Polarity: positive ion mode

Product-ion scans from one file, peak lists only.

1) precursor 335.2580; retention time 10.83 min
335.258 100.0

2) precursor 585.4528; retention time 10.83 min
585.452 100.0

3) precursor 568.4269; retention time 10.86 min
566.412 2.6, 568.427 100.0

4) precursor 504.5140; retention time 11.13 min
504.514 100.0

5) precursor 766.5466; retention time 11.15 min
766.547 100.0

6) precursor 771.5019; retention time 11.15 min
771.502 100.0

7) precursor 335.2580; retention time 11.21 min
335.258 100.0

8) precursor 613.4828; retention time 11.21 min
613.483 100.0

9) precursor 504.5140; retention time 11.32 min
504.514 100.0

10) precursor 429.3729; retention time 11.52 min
429.373 100.0
